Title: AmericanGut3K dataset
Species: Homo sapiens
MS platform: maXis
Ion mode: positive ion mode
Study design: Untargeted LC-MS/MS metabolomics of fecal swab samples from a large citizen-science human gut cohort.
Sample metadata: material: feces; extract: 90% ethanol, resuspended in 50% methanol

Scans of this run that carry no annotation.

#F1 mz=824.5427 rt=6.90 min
mz = [255.2329,256.2340,257.2388,595.3269,820.5890,821.5950,824.5443]
relInt = [7,6,2,2,6,3,100]

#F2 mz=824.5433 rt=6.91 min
mz = [89.0589,133.0859,255.2324,256.2371,257.2365,595.3379,820.5875,821.5905,824.5441]
relInt = [1,1,6,5,3,2,5,3,100]

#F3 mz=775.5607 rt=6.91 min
mz = [89.0590,133.0847,255.2320,256.2353,757.5310,775.5622]
relInt = [6,8,100,20,6,25]

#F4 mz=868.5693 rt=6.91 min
mz = [89.0601,133.0845,134.0916,255.2326,256.2354,257.2394,639.3521,864.6229,865.6204,868.5707]
relInt = [1,1,1,8,9,4,2,8,3,100]

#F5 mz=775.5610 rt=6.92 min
mz = [89.0588,133.0856,255.2322,256.2358,757.5310,775.5615]
relInt = [5,7,100,18,7,25]

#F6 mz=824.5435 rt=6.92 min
mz = [255.2316,256.2343,257.2395,595.3339,820.5888,821.5876,824.5430]
relInt = [6,6,2,2,6,3,100]

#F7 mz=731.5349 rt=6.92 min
mz = [89.0589,133.0858,255.2321,256.2352,713.5052,731.5344]
relInt = [5,8,100,17,6,19]

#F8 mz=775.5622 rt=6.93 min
mz = [89.0587,133.0858,255.2322,256.2359,757.5322,775.5631]
relInt = [6,7,100,16,7,22]

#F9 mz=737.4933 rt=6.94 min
mz = [735.4871,737.4932]
relInt = [100,10]

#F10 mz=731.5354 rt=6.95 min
mz = [89.0594,133.0858,255.2323,256.2354,713.5055,714.5076,731.5350]
relInt = [5,7,100,17,13,5,40]

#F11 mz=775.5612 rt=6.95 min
mz = [89.0588,133.0857,255.2317,256.2355,775.5620]
relInt = [5,7,100,18,16]

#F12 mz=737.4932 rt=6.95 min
mz = [735.4877,737.4930]
relInt = [100,11]

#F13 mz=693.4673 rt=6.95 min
mz = [691.4612,693.4672]
relInt = [100,10]

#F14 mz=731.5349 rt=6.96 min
mz = [89.0592,133.0855,255.2322,256.2353,713.5060,731.5354]
relInt = [6,7,100,18,9,28]

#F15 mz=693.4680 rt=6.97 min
mz = [691.4610,693.4673]
relInt = [100,10]

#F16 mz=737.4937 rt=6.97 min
mz = [735.4874,737.4926]
relInt = [100,11]

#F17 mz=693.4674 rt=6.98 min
mz = [691.4608,693.4672]
relInt = [100,10]

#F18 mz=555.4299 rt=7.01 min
mz = [255.2322,256.2355,537.4002,538.4025,555.4290]
relInt = [100,18,18,6,8]

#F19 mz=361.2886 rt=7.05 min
mz = [85.1005,151.1469,227.1017,227.2059,255.2315,256.2354,359.2400,359.3707]
relInt = [4,4,5,9,100,16,5,16]

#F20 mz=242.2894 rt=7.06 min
mz = [99.1067,135.0453,141.1613,207.0522,216.0003]
relInt = [93,73,54,100,76]

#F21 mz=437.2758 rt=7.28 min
mz = [85.1007,98.9828,116.9952,121.1029,135.1148,153.0845,189.1671,239.1456,269.2452,280.0748,317.2647,377.1479,377.2659,379.1745,385.1222,400.3571,419.3121,421.3450,429.7200,434.3022,435.1473,435.3564]
relInt = [23,100,22,11,11,8,10,11,6,7,8,7,18,7,10,6,9,17,15,7,9,13]

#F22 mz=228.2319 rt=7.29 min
mz = [125.9607,126.0904,172.0886,196.2084,197.0367,223.1535,228.2340]
relInt = [8,9,6,5,9,13,100]

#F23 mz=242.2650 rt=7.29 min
mz = [85.0985,127.1479,213.8511,221.8899,223.2088,225.1884]
relInt = [91,100,70,64,67,70]

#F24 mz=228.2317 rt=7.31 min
mz = [84.0797,131.0867,138.9046,211.0916,213.1003,221.1568,228.2336]
relInt = [5,5,4,3,12,6,100]

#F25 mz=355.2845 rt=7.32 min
mz = [77.0072,79.0194,81.0708,85.0988,86.0947,111.1141,117.0712,123.1145,131.0886,132.0990,187.0335,195.1429,267.8279,310.3117,313.2940,331.3016,332.3065,339.2868,349.3108,350.3194,353.1953,353.2609]
relInt = [8,9,8,9,35,9,12,8,13,18,9,10,8,20,23,100,36,12,20,13,12,9]

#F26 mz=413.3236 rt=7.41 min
mz = [83.0461,121.1009,175.1537,177.1661,205.1888,215.1770,235.2473,267.1944,286.2654,297.9893,301.2519,307.2647,343.2358,346.1394,349.3322,352.1426,355.2795,357.1428,383.2107,395.3425,411.3648,413.3265]
relInt = [4,3,3,3,4,4,3,4,4,3,4,3,4,3,3,3,8,4,4,5,11,100]

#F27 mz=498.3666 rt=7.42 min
mz = [89.0578,95.0857,133.0845,239.2370,283.2637,284.2668,479.3944,492.3299]
relInt = [10,4,5,5,100,18,6,6]

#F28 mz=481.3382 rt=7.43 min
mz = [87.0419,89.0589,133.0842,177.1145,221.1383,283.2640,284.2687,479.3363]
relInt = [5,18,27,18,6,100,23,7]

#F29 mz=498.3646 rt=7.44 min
mz = [89.0602,133.0846,188.1010,239.2373,283.2120,283.2639,284.2693,492.3294]
relInt = [5,7,6,8,4,100,18,9]

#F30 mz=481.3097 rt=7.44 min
mz = [89.0591,133.0854,177.1113,283.2645,284.2672,479.3345,481.3105]
relInt = [6,15,4,100,15,5,66]

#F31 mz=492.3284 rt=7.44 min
mz = [89.0605,133.0836,177.1136,283.2630,284.2655]
relInt = [8,7,8,100,14]

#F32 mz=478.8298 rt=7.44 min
mz = [89.0592,133.0854,177.1124,239.2309,283.2639,284.2661]
relInt = [15,6,10,6,100,15]

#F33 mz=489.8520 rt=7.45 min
mz = [89.0575,95.0833,171.1351,207.1196,221.1475,239.2372,255.2324,283.2619,284.2679,285.2727,487.3116,488.2985]
relInt = [12,5,4,4,8,9,5,100,26,4,5,16]

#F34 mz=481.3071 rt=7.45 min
mz = [89.0589,133.0856,177.1121,239.2374,283.2626,284.2677,285.2657,479.3280,481.3082]
relInt = [10,11,10,4,68,14,3,3,100]

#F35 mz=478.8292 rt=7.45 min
mz = [89.0585,95.0857,133.0854,177.1124,239.2369,283.2636,284.2682]
relInt = [11,5,7,7,9,100,19]

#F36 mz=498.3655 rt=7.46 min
mz = [89.0595,133.0856,177.1128,239.2344,283.2631,284.2674,492.3350,496.3329]
relInt = [7,6,5,5,100,25,4,4]

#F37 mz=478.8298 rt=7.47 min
mz = [89.0599,123.1168,133.0826,239.2324,255.2330,283.2637,284.2680,285.2696]
relInt = [9,5,6,10,5,100,18,9]

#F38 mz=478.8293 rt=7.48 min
mz = [89.0599,133.0882,177.1087,188.1038,239.2281,255.2336,256.2349,276.1559,283.2625,284.2650]
relInt = [6,8,6,7,4,19,5,5,100,23]

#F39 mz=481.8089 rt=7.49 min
mz = [80.0546,89.0598,110.0425,123.1187,127.1162,133.0851,157.0840,166.0898,171.0277,177.1272,188.1013,199.1702,239.2335,277.0940,283.2151,283.2626,284.2655,376.2231,414.1824,457.3177,479.3333,481.8075]
relInt = [3,12,3,3,4,8,3,3,3,4,6,6,4,4,4,68,16,3,3,3,8,100]

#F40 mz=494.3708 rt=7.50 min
mz = [117.0654,130.0851,133.0886,163.1527,171.1398,173.0225,177.0983,199.1351,255.2319,255.2828,256.2335,280.7321,283.2200,283.2650,284.2634,285.2747,309.2915,313.2375,333.1942,435.3096,449.3423,494.3744]
relInt = [5,4,11,5,10,5,5,4,100,4,19,6,4,17,7,5,5,4,6,11,8,34]

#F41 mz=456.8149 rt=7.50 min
mz = [80.0535,89.0594,123.1152,127.0288,135.1133,171.1391,172.1327,176.9036,177.1092,188.1044,205.1510,221.1406,255.2307,260.0579,283.2608,284.2728,374.7945,383.2670,384.9767,392.3351,415.2645,453.2223]
relInt = [8,8,6,6,13,6,7,8,17,6,7,11,6,6,100,41,8,7,7,9,8,7]

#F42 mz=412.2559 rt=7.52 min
mz = [83.0825,89.0614,111.1145,139.0594,145.0151,155.0970,189.0462,196.0873,202.0708,221.1410,229.1290,239.2436,241.1205,251.9583,265.1013,266.1743,283.2641,284.1407,356.3037,365.1527,409.1559,412.2573]
relInt = [12,8,13,8,8,10,7,17,11,10,8,8,12,10,7,7,33,11,8,8,9,100]

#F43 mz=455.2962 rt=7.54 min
mz = [98.9821,133.0864,163.1114,177.1656,196.0877,199.1710,221.1411,227.8844,283.2292,283.2635,288.1054,290.0784,310.2916,333.1241,383.2343,401.2253,409.3260,409.3565,437.0372,439.3519,453.3276,455.2982]
relInt = [5,2,2,2,2,2,5,3,3,13,2,3,4,2,3,2,2,3,2,2,3,100]

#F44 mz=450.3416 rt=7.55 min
mz = [89.0593,98.9834,149.1207,155.1080,166.0940,171.1399,183.1735,238.9973,239.2374,251.1980,255.2329,256.2343,283.2687,337.1973,346.3210,355.2705,399.2039,435.3694,447.2863,448.2842,448.3458]
relInt = [8,34,7,6,10,8,6,9,7,7,100,31,8,5,5,7,9,5,13,4,10]

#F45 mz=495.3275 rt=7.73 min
mz = [283.2635,284.2661,477.3787,495.3281]
relInt = [100,22,19,13]

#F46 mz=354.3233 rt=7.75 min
mz = [75.0230,77.0066,85.0432,95.0161,95.0849,96.0147,101.0412,113.0793,117.0687,119.0556,120.0460,135.0817,139.0795,147.0885,150.1376,297.2734,312.2766,313.2960,331.3044,332.3073,349.3140,354.3200]
relInt = [9,15,7,23,7,14,9,7,13,7,9,9,7,12,8,9,7,49,100,8,12,47]

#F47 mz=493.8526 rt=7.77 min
mz = [89.0593,98.9853,133.0912,144.0754,155.1047,177.1127,283.2628,284.2654,362.2220,477.3838,485.3367]
relInt = [9,4,7,5,4,6,100,17,4,11,5]

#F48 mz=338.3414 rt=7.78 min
mz = [84.0784,97.1006,111.1161,112.1227,114.0919,123.1131,128.1040,135.1191,142.1254,151.0977,162.0960,170.1523,174.0932,177.1664,220.8625,277.1411,283.2737,297.3138,321.3176,321.3340,322.3152,338.3441]
relInt = [7,11,6,11,6,5,8,6,7,9,7,7,6,8,10,10,5,8,5,6,12,100]

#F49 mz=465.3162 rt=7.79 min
mz = [88.0424,98.9804,99.1177,126.0192,133.0852,167.0990,177.1146,181.0736,198.1031,200.1462,201.1669,239.1481,283.1691,283.2311,323.2805,405.3003,406.2340,427.3225,427.3924,449.3650,462.4233,465.3136]
relInt = [9,10,10,11,9,8,10,14,10,10,9,11,8,13,7,19,7,8,10,9,10,100]

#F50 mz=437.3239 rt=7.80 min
mz = [80.9692,98.9837,116.9962,169.1987,283.2749,435.3237,437.3281]
relInt = [3,73,4,4,4,3,100]

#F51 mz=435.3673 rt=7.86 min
mz = [81.0726,98.9567,98.9829,116.9937,133.0937,151.0747,163.1516,169.0379,195.1318,213.0042,228.9938,248.9801,255.2368,267.0949,282.0874,297.2730,310.2926,379.2041,433.2906,433.3874]
relInt = [5,7,100,5,5,6,5,4,5,7,5,4,5,4,5,10,5,5,16,5]

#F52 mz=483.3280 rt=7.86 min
mz = [227.2026,481.3526,483.3266]
relInt = [6,100,18]

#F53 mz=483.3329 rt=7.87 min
mz = [481.2867,481.3498,483.3258]
relInt = [7,100,24]

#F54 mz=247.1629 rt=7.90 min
mz = [107.0634,111.1149,124.0878,130.0389,165.1112,221.1536,224.1594]
relInt = [6,6,100,5,17,7,9]

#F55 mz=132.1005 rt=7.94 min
mz = [76.0369,86.0960,113.9557,116.0659,132.1011]
relInt = [6,100,6,5,47]

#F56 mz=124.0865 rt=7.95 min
mz = [123.0825,123.9306,124.0395,124.0868]
relInt = [4,11,5,100]

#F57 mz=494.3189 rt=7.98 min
mz = [75.9072,89.0591,94.0093,97.1023,118.0850,133.0854,144.0775,171.1371,177.1109,199.1702,221.1391,227.2004,265.1739,297.2735,311.2961,312.3007,422.3010,477.3885,494.3123]
relInt = [4,8,4,5,4,23,4,23,9,27,8,19,7,7,100,11,6,6,15]

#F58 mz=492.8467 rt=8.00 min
mz = [87.0426,89.0601,133.0825,171.1361,177.1106,221.1428,283.2624,311.2943,312.2976,484.3227]
relInt = [5,14,10,4,9,4,5,100,20,8]

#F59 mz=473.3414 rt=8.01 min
mz = [85.0902,87.0427,89.0597,124.0826,133.0849,134.0891,177.1125,199.1681,221.1365,227.2052,311.2953,312.2985,348.6798,471.3262,473.3407]
relInt = [5,10,31,4,21,7,10,6,12,9,100,15,4,17,6]

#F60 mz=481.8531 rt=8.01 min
mz = [81.0712,89.0605,90.0584,96.0882,133.0822,177.1106,210.1199,227.1983,249.2649,267.2670,311.2938,312.2083,312.2999,339.0974,422.2574,437.2314,463.4016,464.4031,479.2926,480.2992]
relInt = [4,22,5,4,22,6,5,12,4,5,100,5,23,4,5,5,12,9,8,5]

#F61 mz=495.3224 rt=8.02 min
mz = [89.0588,133.0850,177.1145,199.1296,221.1383,283.2617,311.2946,312.2976,495.3232]
relInt = [4,9,5,2,4,2,49,15,100]

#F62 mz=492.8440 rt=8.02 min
mz = [89.0587,95.0842,133.0853,166.0916,177.1142,227.2024,267.2639,311.2957,312.2974,484.8329]
relInt = [8,5,14,6,8,4,9,100,36,8]

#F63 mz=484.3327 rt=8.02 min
mz = [85.1018,89.0596,95.0863,166.0900,177.1147,183.1133,214.1567,229.1448,233.1751,254.1539,305.8403,310.8204,311.2941,312.2977,340.2060,377.1762,481.2555,481.3432,482.3607]
relInt = [5,6,5,14,10,4,4,5,4,6,6,6,100,40,10,4,6,13,10]
